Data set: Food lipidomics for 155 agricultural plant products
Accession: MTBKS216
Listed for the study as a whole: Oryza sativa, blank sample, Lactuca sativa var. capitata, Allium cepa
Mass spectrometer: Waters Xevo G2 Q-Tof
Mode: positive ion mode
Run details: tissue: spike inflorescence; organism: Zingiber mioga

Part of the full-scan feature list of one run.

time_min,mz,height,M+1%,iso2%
6.94,169.1321,7.2e2,-,-
6.94,697.4792,6.8e2,-,-
6.94,149.9257,4.6e2,-,-
6.94,1414.9897,4.1e2,-,-
6.94,954.8034,3.9e2,-,-
6.94,1161.8953,3.5e2,-,-
6.94,1153.8486,3.5e2,-,-
6.95,1440.9960,1.1e3,-,-
6.95,912.7651,1.0e3,-,-
6.95,1471.9723,8.5e2,-,-
6.95,1139.8579,8.0e2,-,-
6.95,926.7425,6.2e2,-,-
6.95,836.7012,6.0e2,-,-
6.96,1078.8312,1.4e3,-,-
6.96,1091.8250,1.1e3,-,-
6.96,1155.8259,9.2e2,-,-
6.96,1169.8530,8.7e2,-,-
6.96,1190.8791,7.9e2,-,-
6.96,1465.9600,7.7e2,-,-
6.96,1109.8288,6.9e2,-,-
6.96,1233.9494,6.8e2,74,-
6.96,1066.7942,6.8e2,-,-
6.96,998.7183,6.7e2,-,-
6.96,874.7459,6.6e2,-,-
6.96,712.4836,6.5e2,-,-
6.96,1442.9986,5.7e2,-,-
6.96,171.1456,5.3e2,-,-
6.96,1099.8571,5.0e2,-,-
6.96,674.6132,4.5e2,-,-
6.96,128.1072,3.9e2,-,-
6.97,1160.8919,8.7e2,-,-
6.97,998.7314,8.7e2,-,-
6.97,1367.0130,7.0e2,-,-
6.97,715.5250,6.0e2,-,-
6.97,1024.8102,5.9e2,-,-
6.97,856.7214,5.9e2,-,-
6.97,601.4494,5.7e2,-,-
6.97,1184.8769,5.2e2,-,-
6.97,1015.7531,3.6e2,-,-
6.98,1126.8536,1.9e3,-,-
6.98,319.2279,1.1e3,-,-
6.98,847.2897,9.9e2,-,-
6.98,846.2876,8.8e2,-,-
6.98,953.7670,7.3e2,-,-
6.98,783.5737,7.1e2,-,-
6.98,1082.8193,6.4e2,-,-
6.98,1117.8788,3.8e2,-,-
6.99,1218.9153,9.9e2,-,-
6.99,398.3820,8.1e2,-,-
6.99,1141.8482,7.5e2,-,-
6.99,954.7796,7.3e2,-,-
6.99,1353.9644,6.2e2,-,-
6.99,784.6083,4.8e2,-,-
6.99,1299.9518,4.0e2,-,-
6.99,983.8305,3.9e2,-,-
7.00,836.6886,1.2e3,-,-
7.00,1452.0127,9.5e2,-,-
7.00,858.6982,6.4e2,-,-
7.00,692.5282,5.7e2,-,-
7.01,1113.8584,2.2e3,-,-
7.01,1079.8296,1.4e3,-,-
7.01,319.2231,1.3e3,-,-
7.01,899.7154,1.2e3,-,-
7.01,837.6957,1.0e3,-,-
7.01,718.5229,8.7e2,-,-
7.01,1176.8247,6.2e2,-,-
7.01,1151.8410,4.7e2,-,-
7.01,169.1361,4.5e2,-,-
7.01,845.6636,4.3e2,-,-
7.01,1230.9406,4.3e2,-,-
7.01,1118.8505,3.3e2,-,-
7.02,1115.8502,6.5e2,-,-
7.02,1337.9923,6.0e2,77,-
7.02,395.3591,5.2e2,-,-
7.02,1170.8815,4.5e2,-,-
7.02,575.5021,1.3e3,-,-
7.02,1157.8667,9.6e2,58,-
7.02,1108.8299,9.5e2,-,-
7.02,952.7594,7.1e2,-,-
7.02,885.7072,5.9e2,-,-
7.02,689.4906,5.6e2,-,-
7.02,1025.8422,5.1e2,-,-
7.02,1473.9787,5.0e2,-,-
7.02,1073.8253,4.9e2,-,-
7.02,1152.8777,4.9e2,-,-
7.02,577.5220,3.9e2,-,-
7.02,1355.0162,3.6e2,-,-
7.03,758.5666,2.2e3,-,-
7.03,1335.9728,1.4e3,-,-
7.03,696.6346,1.2e3,34,-
7.03,1464.9805,7.7e2,-,-
7.03,1070.8707,7.7e2,-,-
7.03,303.2319,7.1e2,-,-
7.03,599.4987,6.5e2,-,-
7.03,1066.8318,6.3e2,-,-
7.03,601.4322,6.2e2,-,-
7.03,619.4383,5.7e2,-,-
7.03,984.8469,5.6e2,-,-
7.03,1379.9830,5.2e2,-,-
7.03,274.2252,4.7e2,-,-
